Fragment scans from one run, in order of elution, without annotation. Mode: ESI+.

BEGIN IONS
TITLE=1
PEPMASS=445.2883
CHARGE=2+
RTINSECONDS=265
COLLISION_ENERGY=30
73.0290 7
79.7168 4
80.0551 8
80.5573 4
87.0445 13
87.0810 8
89.0605 100
90.0636 6
91.5905 10
91.5960 7
100.9019 4
102.0681 11
107.0712 5
109.6919 4
111.0733 4
124.0813 9
131.0709 5
131.8888 4
133.0862 82
146.0944 5
149.1175 6
155.0997 9
172.4354 4
177.1124 27
199.1255 7
221.1391 8
509.1765 4
609.7729 4
END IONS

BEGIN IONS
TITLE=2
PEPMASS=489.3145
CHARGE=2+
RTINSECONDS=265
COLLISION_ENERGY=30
73.0290 9
73.0654 5
78.4406 2
80.0553 9
87.0449 19
89.0605 100
91.5917 7
97.2241 3
102.0681 11
107.0709 6
117.0918 3
121.1225 3
124.0809 9
131.0707 5
133.0863 76
134.0894 7
149.1175 9
155.0994 10
177.1125 20
191.9894 3
199.1248 5
221.1392 6
265.1647 4
283.1754 5
386.9471 3
441.3187 3
END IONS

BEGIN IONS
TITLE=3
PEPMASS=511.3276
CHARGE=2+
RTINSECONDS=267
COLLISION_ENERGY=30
73.0293 13
80.0553 11
87.0447 21
89.0604 100
90.0955 6
91.5918 21
102.0680 13
102.5693 7
107.9496 7
115.0764 8
124.0807 9
130.8437 8
133.0862 83
133.4575 7
149.1175 17
155.0995 10
158.4690 7
177.1123 37
188.0844 7
199.9346 6
224.6208 8
270.0101 8
543.2053 10
END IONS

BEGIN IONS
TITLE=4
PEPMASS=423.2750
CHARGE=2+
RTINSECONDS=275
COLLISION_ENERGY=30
64.9794 8
65.5969 8
73.0291 16
80.0554 12
80.1162 9
87.0448 11
89.0604 100
90.9776 10
91.5914 31
91.5964 9
108.5357 10
124.0809 20
128.1166 11
129.8042 9
133.0865 87
141.2155 9
149.1176 13
162.5077 13
177.1117 16
295.9212 10
375.8441 13
473.9218 12
781.8171 11
END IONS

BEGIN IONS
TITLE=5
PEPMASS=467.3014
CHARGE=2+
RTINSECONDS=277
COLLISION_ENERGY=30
73.0291 9
73.0654 3
77.9171 2
80.0551 10
87.0449 13
89.0605 100
90.0639 4
91.5947 9
102.0682 4
107.0707 6
115.0759 2
117.0919 2
121.1226 3
121.2221 2
124.0808 4
131.0707 6
133.0862 90
134.0893 5
146.0941 4
149.1174 11
149.5022 3
155.0996 5
175.0948 3
177.1123 31
199.1268 4
221.1384 9
265.1639 4
283.1757 5
END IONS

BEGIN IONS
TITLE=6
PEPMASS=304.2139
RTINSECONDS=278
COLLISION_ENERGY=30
69.0706 28
111.1174 100
112.1207 7
199.1695 7
END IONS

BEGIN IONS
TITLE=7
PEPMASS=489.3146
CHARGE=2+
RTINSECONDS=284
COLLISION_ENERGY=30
73.0290 11
80.0550 8
87.0446 13
89.0605 100
90.0635 5
91.5920 8
102.0680 10
107.0711 4
124.0812 8
131.0707 4
133.0863 73
134.0898 5
146.0949 5
149.1179 11
155.0989 5
159.8459 3
175.0971 3
177.1119 27
199.1259 4
221.1390 9
283.1758 4
307.5742 3
338.7271 4
340.4149 3
410.7854 4
569.5406 3
697.4491 4
744.2202 3
END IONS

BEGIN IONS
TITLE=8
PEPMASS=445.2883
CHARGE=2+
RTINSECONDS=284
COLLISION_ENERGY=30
69.0708 4
73.0291 10
80.0551 8
87.0446 11
87.0808 4
89.0605 100
90.0638 4
91.5898 6
91.5957 7
102.0682 8
107.0705 7
124.0812 5
131.0707 6
133.0863 80
134.0892 5
149.1178 10
155.0995 5
177.1123 27
192.3761 3
221.1380 4
279.9983 3
291.3708 3
327.2044 3
359.0304 3
576.4971 3
771.2537 3
END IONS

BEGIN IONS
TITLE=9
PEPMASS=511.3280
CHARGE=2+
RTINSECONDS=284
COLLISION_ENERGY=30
73.0290 9
75.5131 7
80.0553 14
87.0446 21
89.0605 100
91.5931 18
102.0681 15
103.9571 6
107.0713 7
113.8056 7
121.6295 7
124.0808 7
125.9196 7
133.0862 98
149.1174 15
175.0972 7
177.1124 36
177.3696 6
221.1389 8
285.6948 7
552.6550 8
756.5765 8
END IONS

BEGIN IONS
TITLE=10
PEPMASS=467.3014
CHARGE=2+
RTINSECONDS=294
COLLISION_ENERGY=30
73.0289 7
73.0656 3
80.0553 11
80.9657 2
87.0448 15
89.0604 100
90.0638 4
91.5944 8
102.0680 9
107.0706 7
117.0912 2
124.0810 6
131.0704 7
133.0862 74
134.0895 4
146.0938 4
149.1172 11
155.0992 7
160.2548 2
175.0971 4
177.1124 26
199.1259 4
207.7198 2
221.1387 6
265.1638 3
283.1758 4
327.1999 3
519.6381 3
END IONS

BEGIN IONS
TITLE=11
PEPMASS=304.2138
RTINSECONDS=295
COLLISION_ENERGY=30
69.0706 28
111.1174 100
112.1207 7
199.1695 7
END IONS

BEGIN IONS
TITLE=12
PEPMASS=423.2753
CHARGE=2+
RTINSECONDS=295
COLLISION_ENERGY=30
73.0292 12
80.0551 16
87.0448 19
89.0606 100
90.9774 17
91.5896 25
91.5950 23
102.0683 23
124.0810 15
133.0861 73
162.7216 12
177.1121 25
304.9112 13
361.8730 13
363.8148 11
758.3782 15
END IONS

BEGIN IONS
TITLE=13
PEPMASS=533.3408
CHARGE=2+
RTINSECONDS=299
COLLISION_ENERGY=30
80.5406 16
89.0606 100
91.5899 46
91.5958 36
94.2038 18
133.0861 90
146.0940 22
177.1128 26
254.3393 21
574.6284 24
623.2344 27
806.7084 23
857.1492 22
END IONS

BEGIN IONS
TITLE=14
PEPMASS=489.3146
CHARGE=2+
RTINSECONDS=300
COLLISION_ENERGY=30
70.6545 3
73.0291 11
73.0654 7
80.0553 6
87.0446 13
89.0605 100
91.5914 6
102.0682 11
107.0707 7
115.0755 5
117.0912 4
124.0810 9
131.0706 3
133.0862 100
146.0944 5
149.1178 15
155.0990 6
175.0975 4
177.1126 31
221.1383 4
252.2649 3
283.1757 4
340.1703 4
403.9633 3
507.2502 4
646.1949 4
694.5677 4
929.9230 4
END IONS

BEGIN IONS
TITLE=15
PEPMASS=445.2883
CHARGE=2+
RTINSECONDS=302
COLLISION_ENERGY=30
69.0706 4
70.5623 4
73.0291 9
80.0553 7
87.0446 14
89.0604 100
90.0637 4
91.5923 15
102.0682 7
107.0707 7
124.0808 4
131.1332 4
133.0862 83
146.0939 7
149.1177 8
155.0988 7
159.3163 3
177.1122 25
193.9216 4
199.1272 3
200.3437 4
221.1383 9
283.1744 4
359.0283 6
END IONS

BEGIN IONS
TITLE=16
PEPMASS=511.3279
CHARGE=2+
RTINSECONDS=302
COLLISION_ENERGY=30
73.0290 8
87.0449 15
89.0606 100
91.5910 20
102.0678 11
117.0923 7
131.0701 8
131.9179 6
132.3535 8
133.0862 95
134.0892 9
136.0977 6
149.1176 9
162.4185 8
177.1127 25
198.5104 7
199.1243 9
200.5420 7
208.5120 6
214.8709 9
226.0133 7
236.4182 6
256.3750 6
257.6854 7
283.5105 7
299.6149 6
418.8406 8
775.9042 7
END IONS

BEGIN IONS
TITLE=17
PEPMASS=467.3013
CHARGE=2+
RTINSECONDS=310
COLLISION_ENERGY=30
73.0292 9
73.0653 4
80.0552 9
87.0447 10
89.0604 100
90.0635 5
91.5923 5
102.0682 14
103.9901 2
107.0713 6
117.0915 3
121.1230 3
124.0808 7
131.0707 4
133.0862 79
134.0900 4
146.0939 4
149.1174 13
155.0994 5
164.1052 4
177.1124 31
199.1265 4
221.1385 6
283.1748 4
350.6444 3
381.2444 2
458.3212 3
681.5653 3
END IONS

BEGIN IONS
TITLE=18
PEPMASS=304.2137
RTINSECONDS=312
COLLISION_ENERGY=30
69.0706 29
111.1174 100
112.1207 8
199.1695 7
END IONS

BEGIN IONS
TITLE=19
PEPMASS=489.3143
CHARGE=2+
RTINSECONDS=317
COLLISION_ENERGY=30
73.0290 5
73.0654 5
80.0552 6
84.7705 3
87.0448 13
89.0606 100
91.5903 5
91.5952 6
97.1459 3
102.0677 9
107.0710 7
107.5354 3
124.0811 9
133.0862 91
133.9616 3
134.0894 5
149.1176 9
155.0993 10
164.1047 4
177.1129 32
210.0796 3
221.1387 14
283.1737 5
297.6801 4
537.3217 3
651.7579 4
724.4025 4
786.7921 4
END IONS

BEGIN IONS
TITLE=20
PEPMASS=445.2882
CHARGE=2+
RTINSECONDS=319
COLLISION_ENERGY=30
69.0707 4
73.0293 8
73.0655 3
80.0551 12
87.0446 11
87.0813 6
89.0606 100
91.5931 17
96.1005 3
102.0682 8
107.0709 8
124.0812 7
133.0863 82
133.9399 4
146.0948 4
149.1178 17
155.0994 4
175.0967 4
175.6133 4
177.1125 37
178.1156 4
218.4611 4
221.1392 8
287.3827 4
359.0260 4
851.6661 4
END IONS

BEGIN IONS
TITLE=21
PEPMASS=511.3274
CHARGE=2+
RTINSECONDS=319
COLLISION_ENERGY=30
73.0292 11
77.7797 5
87.0448 17
89.0605 99
91.4205 5
91.5899 8
91.5949 13
102.0681 14
103.1193 5
111.4608 5
117.0907 6
124.8961 6
133.0862 100
134.0901 8
146.0949 7
149.1171 10
155.0990 7
156.9539 5
177.1119 37
216.1445 6
220.1774 5
221.1384 5
304.8255 6
470.5722 7
END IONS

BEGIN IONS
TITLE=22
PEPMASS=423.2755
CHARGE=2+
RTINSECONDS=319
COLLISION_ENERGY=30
60.8843 10
62.5879 8
69.3974 10
73.0291 12
80.0551 19
87.0447 15
89.0607 100
90.9768 15
91.5907 21
91.5961 22
107.0709 10
129.4782 9
133.0862 96
134.0908 12
177.1129 30
260.0381 10
276.6137 11
339.5269 12
403.9503 11
END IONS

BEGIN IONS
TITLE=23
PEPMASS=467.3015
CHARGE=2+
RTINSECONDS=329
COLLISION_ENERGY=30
73.0290 9
73.0656 5
80.0552 13
87.0448 16
89.0604 100
90.0633 4
91.5950 5
102.0681 13
107.0707 7
117.0913 4
124.0808 6
131.0707 6
133.0862 86
134.0898 4
146.0942 6
149.1178 16
155.0995 8
164.1043 3
177.1125 31
178.1155 3
199.1260 5
207.1425 3
221.1382 7
265.1635 3
544.8676 3
656.3618 3
883.0312 3
891.7480 3
END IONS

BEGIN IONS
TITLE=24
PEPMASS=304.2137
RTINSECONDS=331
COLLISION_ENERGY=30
69.0706 28
111.1173 100
112.1206 8
199.1695 7
END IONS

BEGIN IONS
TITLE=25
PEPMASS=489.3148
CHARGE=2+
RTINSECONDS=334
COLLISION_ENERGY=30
69.4939 4
73.0290 10
73.0659 3
76.9542 3
80.0552 11
87.0446 11
89.0605 100
90.0633 4
91.5921 14
102.0682 15
107.0707 5
124.0812 5
130.6643 3
131.0699 5
133.0863 88
134.0894 6
149.1173 9
155.0993 8
177.1119 30
199.1242 4
221.1392 6
238.6543 4
265.1647 5
278.7670 3
314.6932 3
END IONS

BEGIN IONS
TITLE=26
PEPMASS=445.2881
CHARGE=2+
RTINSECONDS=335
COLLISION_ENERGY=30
63.5545 3
71.7097 3
73.0292 12
80.0551 11
87.0447 9
87.0813 5
89.0605 100
90.0642 5
91.5908 6
91.5955 5
102.0680 10
107.0712 5
119.7797 3
124.0811 9
131.0709 4
133.0862 78
134.0895 7
146.0944 6
149.1174 12
159.1021 4
175.0979 4
177.1128 31
201.2720 4
221.1382 7
280.4475 4
289.1832 4
374.4731 4
703.7869 5
END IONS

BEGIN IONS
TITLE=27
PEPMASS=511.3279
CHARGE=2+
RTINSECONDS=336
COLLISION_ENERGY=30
73.0291 11
73.7754 5
80.0553 8
84.3648 6
87.0447 15
89.0605 100
91.5902 12
91.5961 8
96.4659 6
102.0680 18
124.0812 15
133.0862 86
134.0893 6
149.1177 11
177.1122 34
239.6933 7
240.8344 8
246.6381 6
250.3770 7
255.2106 6
348.0035 7
498.0339 8
END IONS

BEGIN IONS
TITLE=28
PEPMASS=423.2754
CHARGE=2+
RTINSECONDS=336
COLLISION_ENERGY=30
61.2080 8
72.3797 7
76.1781 8
87.0446 16
89.0604 100
90.9772 15
91.5911 14
91.5959 10
102.0685 9
103.5917 8
124.0810 18
133.0862 62
149.1172 10
177.1129 19
203.3540 10
223.3016 9
236.4852 10
277.7201 8
284.7126 9
291.8432 9
311.9381 10
327.8716 9
360.4669 10
611.9794 12
692.7333 10
END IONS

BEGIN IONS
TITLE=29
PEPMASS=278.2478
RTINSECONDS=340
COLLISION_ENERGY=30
57.0708 9
81.0705 3
90.9772 3
95.0860 4
109.1021 2
149.0236 100
154.9421 2
167.0343 3
172.9528 4
191.0705 9
209.0814 12
213.9412 5
214.9988 3
222.9608 4
261.2216 2
END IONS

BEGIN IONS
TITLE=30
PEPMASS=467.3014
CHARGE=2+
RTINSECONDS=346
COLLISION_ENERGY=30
69.0706 3
73.0290 9
73.0655 4
80.0550 9
81.6638 2
87.0451 13
89.0605 100
90.0637 4
91.5939 5
102.0682 12
107.0711 8
111.0734 3
124.0810 6
131.0708 5
133.0862 80
134.0898 4
149.1173 12
155.1000 5
156.8601 2
175.0971 5
177.1125 30
195.1193 2
199.1253 7
201.1686 2
221.1389 5
239.1500 3
283.1747 3
318.0723 2
END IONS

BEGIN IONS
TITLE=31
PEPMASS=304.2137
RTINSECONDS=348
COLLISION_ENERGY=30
69.0706 29
111.1174 100
112.1206 8
199.1696 7
END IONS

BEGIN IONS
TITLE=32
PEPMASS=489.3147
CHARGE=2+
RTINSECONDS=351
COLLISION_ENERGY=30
73.0290 12
73.0655 3
80.0552 7
87.0447 15
89.0605 100
90.0638 6
91.5930 14
102.0679 9
107.0711 6
124.0812 8
131.0707 4
133.0863 87
134.0899 7
146.0938 3
149.1178 10
155.0991 8
159.8581 4
170.0637 3
177.1124 31
199.1262 6
221.1388 9
295.2716 3
317.7668 3
436.8498 4
504.0032 4
596.0568 3
614.9065 5
954.3139 4
END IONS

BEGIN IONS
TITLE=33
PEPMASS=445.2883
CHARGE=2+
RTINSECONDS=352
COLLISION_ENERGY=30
67.1797 3
71.6854 3
73.0291 11
80.0553 10
87.0448 16
87.0812 5
89.0605 100
90.0640 6
91.5930 8
102.0682 13
107.0712 9
124.0811 4
131.0699 4
131.7787 4
133.0863 97
134.0892 5
149.1177 9
155.0990 5
177.0722 4
177.1123 28
199.1258 4
221.1385 8
228.8953 4
236.6519 4
265.1643 7
528.2250 4
834.6164 5
END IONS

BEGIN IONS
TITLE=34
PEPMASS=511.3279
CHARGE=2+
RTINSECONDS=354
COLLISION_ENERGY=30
74.2977 6
80.0553 9
87.0447 20
89.0606 100
91.5922 17
94.9221 6
102.0681 8
104.5996 6
105.0884 6
107.0710 10
124.0818 7
131.0703 8
133.0863 99
133.9853 6
135.6704 7
149.1180 10
155.0996 9
177.1126 29
199.8610 8
221.1387 15
233.3197 7
236.4664 6
285.5050 7
288.7606 7
301.8939 6
313.7986 8
739.8623 9
764.5414 9
END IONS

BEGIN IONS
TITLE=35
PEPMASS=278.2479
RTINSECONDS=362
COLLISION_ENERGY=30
57.0708 8
81.0704 3
149.0236 100
167.0346 4
172.9528 3
191.0706 9
209.0808 14
213.9410 3
222.9612 4
261.2223 3
END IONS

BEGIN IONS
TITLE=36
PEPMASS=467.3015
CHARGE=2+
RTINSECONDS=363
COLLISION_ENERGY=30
73.0291 11
73.0654 4
80.0555 8
87.0447 13
89.0605 100
90.0637 4
91.5938 6
102.0683 14
102.0782 2
102.5700 3
107.0709 5
115.0563 2
117.0913 3
124.0810 6
131.0707 4
133.0863 77
149.1174 10
149.9977 2
155.0992 6
159.1017 3
177.1127 22
199.1255 5
221.1385 8
265.1639 3
273.9791 2
353.7381 2
533.6160 3
572.7777 2
END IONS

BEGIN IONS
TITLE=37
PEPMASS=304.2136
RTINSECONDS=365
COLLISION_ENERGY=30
69.0707 28
71.0499 2
111.1174 100
112.1206 8
199.1695 7
END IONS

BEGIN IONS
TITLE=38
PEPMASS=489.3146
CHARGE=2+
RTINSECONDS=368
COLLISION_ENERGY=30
70.9659 4
73.0291 9
73.5307 3
80.0554 11
87.0446 16
89.0605 100
91.5909 11
102.0683 12
106.9115 3
107.0713 5
110.3751 3
124.0811 9
131.0706 4
133.0863 90
134.0904 6
137.3864 4
143.6430 3
149.1180 12
163.2359 4
164.1055 3
177.1122 31
180.2630 3
199.1256 5
221.1389 5
278.0147 3
278.7550 3
846.2169 3
956.1688 3
END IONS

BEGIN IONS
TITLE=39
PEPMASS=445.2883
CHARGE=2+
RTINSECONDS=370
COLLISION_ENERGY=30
73.0291 12
80.0553 9
87.0445 12
89.0605 100
91.5942 6
102.0681 10
107.0713 4
115.4926 3
116.4946 3
120.1093 3
124.0810 8
131.0705 4
131.1066 3
133.0863 77
134.0901 6
149.1175 10
155.0993 7
177.1125 24
199.1258 6
221.1378 6
246.0111 3
309.1933 4
316.3139 4
359.0291 6
499.4355 3
585.1571 3
647.0491 4
706.7120 4
END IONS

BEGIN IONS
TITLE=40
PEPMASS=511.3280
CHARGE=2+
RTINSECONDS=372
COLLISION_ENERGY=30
73.0294 6
83.9613 5
87.0448 13
89.0605 100
91.5897 10
91.5957 12
97.0107 6
102.0684 8
107.0708 7
124.0813 11
131.0706 7
133.0863 92
149.1177 13
162.5525 6
177.1126 27
192.4680 6
192.7088 7
221.1387 9
231.3755 6
292.8802 6
313.6284 6
434.8987 6
881.3817 9
END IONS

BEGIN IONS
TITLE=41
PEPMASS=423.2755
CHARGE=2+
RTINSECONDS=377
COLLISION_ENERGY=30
65.3288 10
67.1880 9
67.6027 12
68.0820 11
72.4980 9
73.0292 12
80.0552 19
87.0449 13
89.0606 100
90.9770 15
91.5854 11
91.5947 31
99.2467 12
113.0898 11
124.0813 19
133.0862 91
136.6767 10
149.1175 14
155.0979 11
163.6117 12
171.4875 13
177.1128 40
221.1392 15
239.3633 13
390.2332 13
618.6912 13
786.2830 15
END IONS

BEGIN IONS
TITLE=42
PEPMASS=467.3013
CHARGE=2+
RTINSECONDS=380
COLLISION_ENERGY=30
73.0292 9
73.0655 3
80.0553 12
87.0450 15
87.0814 3
89.0606 100
90.0637 4
91.5919 5
102.0682 9
107.0709 9
115.0754 3
124.0810 8
131.0706 4
133.0863 84
134.0896 6
146.0941 3
149.1169 14
155.0993 7
177.1122 30
178.1162 3
199.1257 6
220.9849 3
221.1389 8
283.1749 5
344.0021 3
406.8668 3
588.1094 3
655.5565 3
END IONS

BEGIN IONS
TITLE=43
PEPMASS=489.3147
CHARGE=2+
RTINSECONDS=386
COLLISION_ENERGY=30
73.0290 9
80.0552 9
87.0450 17
89.0605 100
90.0638 5
91.5927 6
93.3263 3
94.2670 3
95.5084 3
102.0681 11
107.0706 7
123.5056 3
124.0808 10
133.0863 87
134.0896 5
149.1179 9
155.0997 7
175.0953 3
177.1124 27
196.1060 3
199.1256 4
221.1384 5
283.1742 4
427.8465 4
499.1839 3
665.5287 4
848.7215 3
END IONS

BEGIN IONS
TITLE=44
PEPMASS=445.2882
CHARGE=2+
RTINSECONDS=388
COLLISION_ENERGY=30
63.7351 3
67.9873 2
69.0706 5
73.0290 11
77.7830 3
80.0549 8
85.9663 3
87.0446 14
89.0605 100
91.5931 8
102.0683 11
124.0813 10
132.8639 3
133.0862 72
134.0900 4
146.0943 5
149.1178 11
155.0991 6
177.1129 24
177.2600 4
203.2985 3
221.1385 6
257.3824 3
283.1742 5
359.0305 4
423.3030 3
END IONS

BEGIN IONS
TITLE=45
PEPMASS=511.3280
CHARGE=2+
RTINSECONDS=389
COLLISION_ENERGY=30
73.0287 5
80.0553 7
84.9554 6
85.0087 5
87.0446 15
89.0605 100
91.5905 6
102.0682 9
107.0709 6
131.0707 6
133.0862 80
134.0898 8
149.1176 10
155.0989 9
177.1123 25
221.1378 7
285.0420 7
547.2466 6
643.3992 6
END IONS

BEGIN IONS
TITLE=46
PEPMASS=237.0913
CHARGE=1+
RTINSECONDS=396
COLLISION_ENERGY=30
70.9585 5
78.9978 8
90.9483 4
90.9772 6
97.0082 34
106.9926 56
111.0240 9
111.9852 9
125.0030 100
130.9796 9
134.9872 38
139.0544 9
146.9744 5
148.9898 5
149.0241 7
149.0388 10
152.9977 81
153.0703 6
167.0499 36
172.0423 5
174.0217 5
177.0340 26
179.1436 9
195.0447 23
209.0973 8
213.9417 5
222.9599 5
237.0907 13
END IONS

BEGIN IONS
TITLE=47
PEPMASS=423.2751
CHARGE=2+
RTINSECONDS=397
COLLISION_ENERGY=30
59.0609 7
73.0290 9
87.0446 12
89.0606 100
91.5947 18
133.0863 78
177.1127 26
207.2725 11
255.4977 10
396.9684 10
449.8629 9
549.4672 12
828.7675 13
END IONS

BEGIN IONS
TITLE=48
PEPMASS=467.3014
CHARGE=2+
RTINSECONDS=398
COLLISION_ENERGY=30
73.0292 10
73.0655 3
80.0552 9
87.0450 14
89.0606 100
90.0642 5
91.5930 6
102.0683 11
107.0711 9
124.0812 8
131.0702 2
133.0864 83
134.0901 5
146.0940 4
149.1175 9
155.0996 5
159.2455 2
177.1129 28
178.1153 4
199.1251 4
199.6267 3
221.1389 9
265.1653 4
283.1761 5
337.1158 2
553.9517 3
894.8774 3
909.0950 3
END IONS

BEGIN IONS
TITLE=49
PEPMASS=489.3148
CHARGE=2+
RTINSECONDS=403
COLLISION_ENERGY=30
73.0292 9
73.0655 3
78.5465 3
80.0556 9
87.0447 11
87.4355 3
89.0605 100
90.0632 3
91.5931 6
91.9520 3
102.0681 9
107.0709 4
124.0808 6
133.0863 73
134.9269 3
146.0948 4
149.1174 9
154.8034 3
155.0996 6
169.5979 3
177.1124 27
178.1153 4
215.6386 3
221.1388 5
283.1751 3
309.1903 4
338.4347 3
544.4072 3
END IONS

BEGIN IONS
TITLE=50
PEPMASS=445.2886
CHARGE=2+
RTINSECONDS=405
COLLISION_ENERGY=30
69.0706 4
73.0291 10
80.0553 9
87.0446 12
87.0812 6
89.0605 100
91.5901 4
91.5947 5
102.0683 11
107.0710 7
124.0811 8
131.0707 3
133.0864 72
134.0894 8
146.0932 6
149.1175 12
155.0994 5
159.1018 4
177.1121 25
199.1255 8
221.1398 5
238.2691 3
263.0703 3
265.1656 4
327.1997 4
375.7318 4
535.2983 4
689.0522 4
END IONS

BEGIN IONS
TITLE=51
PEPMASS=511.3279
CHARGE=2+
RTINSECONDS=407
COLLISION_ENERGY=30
71.5251 5
73.0292 11
75.9044 5
75.9811 6
87.0450 14
89.0605 100
91.5905 12
91.5962 12
102.0679 6
107.0709 12
133.0862 85
149.1173 16
150.3156 5
151.3091 6
155.1002 10
177.1125 28
221.1392 10
332.6947 7
542.1954 7
656.0522 7
END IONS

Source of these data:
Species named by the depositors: Reticulitermes speratus
MS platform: Q Exactive
Sample: organism: Reticulitermes speratus; isolate: SMC_MT548; tissue: Soldier midgut content
Accession: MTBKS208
